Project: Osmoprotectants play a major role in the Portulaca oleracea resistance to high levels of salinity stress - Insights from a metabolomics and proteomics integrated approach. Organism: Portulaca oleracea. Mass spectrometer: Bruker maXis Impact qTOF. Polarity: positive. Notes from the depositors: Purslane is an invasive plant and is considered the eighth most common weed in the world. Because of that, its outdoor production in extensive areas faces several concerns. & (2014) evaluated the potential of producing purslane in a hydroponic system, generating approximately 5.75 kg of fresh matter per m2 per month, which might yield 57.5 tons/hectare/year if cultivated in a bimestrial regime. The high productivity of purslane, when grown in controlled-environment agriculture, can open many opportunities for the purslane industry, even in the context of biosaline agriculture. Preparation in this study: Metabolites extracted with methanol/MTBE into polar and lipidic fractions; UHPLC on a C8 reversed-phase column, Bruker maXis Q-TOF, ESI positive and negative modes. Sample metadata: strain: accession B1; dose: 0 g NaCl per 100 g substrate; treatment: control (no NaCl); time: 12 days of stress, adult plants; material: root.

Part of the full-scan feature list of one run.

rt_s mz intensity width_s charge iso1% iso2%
657 371.3 2.7e3 6 - - -
658 294.9 2.9e3 4 - - -
659 837.7 3.1e3 15 - - -
660 294.9 2.7e3 3 - - -
662 371.3 3.1e3 2 - - -
662 323.1 2.6e3 5 - - -
664 371.3 2.6e3 3 - - -
668 323.1 3.2e3 3 - - -
668 371.3 3.0e3 3 - - -
672 323.1 3.3e3 5 - - -
674 585.4 5.8e3 30 - - -
674 294.9 2.6e3 6 - - -
676 305.1 5.7e3 21 - - -
676 371.3 3.1e3 4 - - -
678 323.1 3.8e3 3 - - -
682 323.1 3.2e3 5 - - -
683 371.3 3.6e3 4 - - -
688 323.1 3.0e3 2 - - -
692 371.3 3.1e3 5 - - -
694 371.3 3.1e3 5 - - -
698 323.1 2.7e3 3 - - -
702 622.0 3.6e3 122 - - -
703 471.8 1.0e4 2 1 15 -
703 489.8 6.6e3 2 - - -
703 453.8 6.2e3 2 - - -
703 379.0 6.1e3 2 1 22 -
703 922.0 5.2e3 24 - - -
703 513.8 5.0e3 2 - - -
703 294.9 4.2e3 3 - - -
703 531.9 4.2e3 2 - - -
703 337.0 4.1e3 2 - - -
703 499.9 3.9e3 2 - - -
703 485.8 3.0e3 2 - - -
703 428.8 2.8e3 3 - - -
703 309.9 2.8e3 2 - - -
703 499.8 2.7e3 2 - - -
703 1222.0 2.6e3 5 1 32 -
704 371.3 3.1e3 5 - - -
705 323.1 3.1e3 6 - - -
706 371.3 3.4e3 7 1 32 -
709 305.1 6.3e3 43 - - -
709 294.9 2.7e3 6 - - -
710 323.1 2.9e3 2 - - -
713 489.8 3.5e3 3 - - -
713 379.0 2.5e3 3 - - -
715 323.1 3.1e3 4 - - -
717 471.8 3.7e3 3 - - -
717 307.2 2.6e3 2 - - -
718 371.3 2.9e3 3 - - -
718 323.1 2.9e3 3 - - -
720 371.3 2.8e3 2 - - -
722 294.9 2.8e3 5 - - -
723 323.2 3.0e3 5 - - -
724 307.2 2.8e3 4 - - -
726 371.3 3.8e3 11 - - -
729 871.6 4.4e3 16 - - -
729 323.1 2.9e3 7 - - -
731 872.6 3.5e3 17 - - -
733 294.9 3.0e3 10 - - -
735 323.1 2.8e3 6 - - -
736 371.3 2.9e3 5 - - -
739 371.3 2.7e3 2 - - -
746 371.3 3.7e3 5 - - -
749 371.3 3.6e3 2 - - -
751 323.1 3.2e3 11 - - -
752 371.3 3.2e3 5 - - -
753 323.1 3.1e3 2 - - -
757 371.3 2.8e3 3 - - -
759 371.3 3.0e3 3 - - -
760 323.1 3.3e3 3 - - -
761 371.3 3.7e3 4 - - -
766 371.3 3.7e3 2 - - -
766 429.2 4.5e3 32 - - -
767 585.4 5.8e3 84 - - -
767 294.9 3.1e3 5 - - -
770 323.1 2.8e3 5 - - -
770 294.9 3.0e3 5 - - -
771 371.3 3.0e3 5 - - -
772 323.1 2.7e3 2 - - -
773 371.3 3.4e3 3 - - -
775 323.1 2.7e3 2 - - -
777 371.3 3.3e3 6 - - -
779 305.1 6.8e3 56 - - -
780 323.1 3.3e3 5 - - -
783 371.3 3.3e3 10 - - -
783 323.1 3.0e3 6 - - -
787 294.9 2.5e3 12 - - -
790 323.1 3.3e3 6 1 25 -
792 294.9 2.8e3 5 - - -
795 323.1 3.2e3 9 - - -
795 294.9 2.5e3 10 - - -
799 307.2 2.6e3 8 - - -
805 323.1 3.8e3 8 - - -
807 429.2 3.8e3 88 - - -
808 371.3 3.5e3 10 - - -
809 294.9 2.6e3 5 - - -
816 371.3 3.8e3 6 - - -
818 371.2 3.0e3 3 - - -
819 892.7 3.0e3 12 1 67 -
820 585.4 5.8e3 84 - - -
